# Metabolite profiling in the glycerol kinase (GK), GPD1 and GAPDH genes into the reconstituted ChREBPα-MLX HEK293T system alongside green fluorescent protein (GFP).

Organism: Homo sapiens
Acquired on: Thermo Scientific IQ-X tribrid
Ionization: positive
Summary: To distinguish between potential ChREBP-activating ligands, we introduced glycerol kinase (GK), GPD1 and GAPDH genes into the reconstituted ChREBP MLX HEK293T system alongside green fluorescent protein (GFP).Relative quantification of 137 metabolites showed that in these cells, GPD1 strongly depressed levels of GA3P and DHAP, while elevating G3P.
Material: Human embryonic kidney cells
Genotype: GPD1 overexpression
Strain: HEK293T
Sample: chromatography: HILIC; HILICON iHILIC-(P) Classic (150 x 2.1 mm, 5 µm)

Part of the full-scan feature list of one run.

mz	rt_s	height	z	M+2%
922.751	901	4.2e4	-	-
838.768	901	3.3e4	-	-
780.715	903	1.0e5	-	-
986.638	903	4.2e4	-	-
732.805	903	4.0e4	-	-
502.814	904	5.9e5	-	-
568.786	904	5.6e5	-	-
608.778	904	2.5e5	-	-
674.750	904	2.1e5	-	-
546.804	904	2.0e5	-	-
630.786	904	1.7e5	-	-
652.768	904	1.5e5	-	-
436.842	904	1.5e5	-	-
132.077	904	1.3e5	-	-
714.769	904	1.1e5	-	-
736.751	904	9.8e4	-	-
796.689	904	8.6e4	-	-
144.920	904	6.8e4	-	-
714.742	904	6.4e4	-	-
730.716	904	5.3e4	-	-
570.785	904	4.8e4	-	-
504.813	904	4.6e4	-	-
626.752	904	3.6e4	-	-
518.788	906	5.4e5	-	-
584.760	906	5.1e5	1	15
418.858	906	4.2e5	-	-
440.839	906	3.4e5	-	-
562.778	906	2.3e5	-	-
330.878	906	2.3e5	-	-
690.725	906	2.0e5	-	-
624.752	906	2.0e5	-	-
668.742	906	2.0e5	-	-
502.839	906	1.9e5	-	-
646.760	906	1.8e5	-	-
524.822	906	1.8e5	-	-
706.699	906	1.6e5	-	-
480.858	906	1.5e5	-	-
608.805	906	1.5e5	-	-
586.822	906	1.4e5	-	-
730.743	906	1.4e5	-	-
624.779	906	1.3e5	-	-
708.761	906	1.2e5	-	-
686.779	906	1.2e5	-	-
106.972	906	1.1e5	-	-
542.858	906	1.1e5	-	-
692.786	906	1.1e5	-	-
670.805	906	1.1e5	-	-
752.725	906	1.1e5	-	-
520.786	906	9.7e4	-	-
564.840	906	9.5e4	-	-
648.823	906	8.5e4	-	-
814.725	906	8.0e4	-	-
836.707	906	7.9e4	-	-
812.663	906	7.0e4	-	-
790.681	906	7.0e4	-	-
226.911	906	6.7e4	-	-
770.761	906	6.7e4	-	-
774.707	906	6.7e4	-	-
452.816	906	6.1e4	-	-
266.923	906	5.5e4	-	-
332.896	906	5.2e4	-	-
748.779	906	5.0e4	-	-
311.220	906	4.8e4	-	-
854.743	906	4.5e4	-	-
157.084	906	4.1e4	-	-
938.724	906	3.7e4	-	-
686.715	906	3.6e4	-	-
600.734	907	3.6e5	-	-
534.762	907	3.5e5	-	-
312.893	907	3.4e5	-	-
456.813	907	2.8e5	-	-
434.832	907	2.8e5	-	-
80.954	907	2.7e5	-	-
228.910	907	2.1e5	-	-
268.903	907	2.1e5	-	-
684.716	907	1.6e5	-	-
578.752	907	1.6e5	-	-
540.796	907	1.6e5	-	-
518.814	907	1.5e5	-	-
496.832	907	1.4e5	-	-
662.734	907	1.4e5	-	-
746.717	907	1.3e5	-	-
640.726	907	1.3e5	-	-
700.690	907	1.3e5	-	-
640.753	907	1.2e5	-	-
722.673	907	1.1e5	-	-
602.796	907	1.1e5	-	-
702.753	907	1.1e5	-	-
618.770	907	1.1e5	-	-
558.832	907	1.0e5	-	-
580.814	907	9.6e4	-	-
724.735	907	9.6e4	-	-
346.852	907	9.4e4	-	-
768.699	907	9.3e4	-	-
784.673	907	9.0e4	-	-
602.733	907	8.8e4	-	-
762.691	907	8.7e4	-	-
830.699	907	8.4e4	-	-
536.760	907	8.2e4	-	-
852.682	907	8.1e4	-	-
680.770	907	7.8e4	-	-
664.797	907	7.7e4	-	-
160.893	907	7.1e4	-	-
740.709	907	6.9e4	-	-
828.637	907	6.1e4	-	-
846.673	907	6.0e4	-	-
868.656	907	5.7e4	-	-
786.735	907	5.5e4	-	-
874.664	907	5.4e4	-	-
806.655	907	5.3e4	-	-
886.689	907	4.5e4	-	-
580.751	907	4.5e4	-	-
642.725	907	4.3e4	-	-
348.870	907	3.6e4	-	-
458.812	907	3.3e4	-	-
702.689	907	3.3e4	-	-
240.887	909	3.0e5	-	-
616.708	909	2.7e5	-	-
550.736	909	2.6e5	-	-
328.867	909	2.4e5	-	-
472.787	909	2.1e5	-	-
122.946	909	1.6e5	-	-
512.806	909	1.5e5	-	-
594.726	909	1.5e5	-	-
678.708	909	1.4e5	-	-
534.788	909	1.2e5	-	-
656.727	909	1.2e5	-	-
716.664	909	1.2e5	-	-
556.770	909	1.1e5	-	-
596.788	909	9.9e4	-	-
284.877	909	9.9e4	-	-
634.744	909	9.4e4	-	-
718.727	909	9.1e4	-	-
552.734	909	8.9e4	-	-
656.700	909	8.3e4	-	-
738.646	909	8.0e4	-	-
79.990	909	7.6e4	-	-
618.707	909	7.2e4	-	-
634.680	909	6.8e4	-	-
696.744	909	6.8e4	-	-
778.665	909	6.7e4	-	-
800.646	909	6.4e4	-	-
822.629	909	5.2e4	-	-
862.647	909	5.1e4	-	-
474.786	909	4.9e4	-	-
902.663	909	4.8e4	-	-
844.615	909	4.6e4	-	-
672.673	909	4.0e4	-	-
596.725	909	3.5e4	-	-
444.771	910	5.8e5	-	-
510.743	910	5.3e5	-	-
366.823	910	4.9e5	-	-
450.805	910	2.5e5	-	-
344.841	910	2.3e5	-	-
244.884	910	2.3e5	-	-
488.761	910	2.1e5	-	-
466.779	910	2.0e5	-	-
566.710	910	1.8e5	-	-
632.682	910	1.6e5	-	-
512.742	910	1.6e5	-	-
528.780	910	1.6e5	-	-
446.770	910	1.5e5	-	-
612.762	910	1.3e5	-	-
610.699	910	1.3e5	-	-
590.780	910	1.2e5	-	-
428.824	910	1.2e5	-	-
574.806	910	1.2e5	-	-
648.656	910	1.1e5	-	-
694.682	910	1.1e5	-	-
734.700	910	1.1e5	-	-
368.821	910	1.1e5	-	-
550.762	910	1.1e5	-	-
732.638	910	9.5e4	-	-
650.718	910	9.2e4	-	-
572.744	910	9.0e4	-	-
710.656	910	8.9e4	-	-
588.718	910	8.7e4	-	-
712.718	910	7.7e4	-	-
672.700	910	7.5e4	-	-
772.656	910	7.1e4	-	-
468.778	910	6.9e4	-	-
568.708	910	6.7e4	-	-
490.759	910	6.6e4	-	-
650.654	910	5.9e4	-	-
754.620	910	5.8e4	-	-
756.682	910	5.7e4	-	-
452.803	910	5.7e4	-	-
346.839	910	5.1e4	-	-
530.778	910	5.0e4	-	-
816.620	910	4.9e4	-	-
818.683	910	4.9e4	-	-
612.698	910	4.6e4	-	-
734.637	910	4.5e4	-	-
834.656	910	4.4e4	-	-
242.885	910	4.4e4	-	-
552.760	910	4.2e4	-	-
770.594	910	3.7e4	-	-
204.890	910	3.2e4	-	-
306.885	910	3.2e4	-	-
382.797	912	4.6e5	-	-
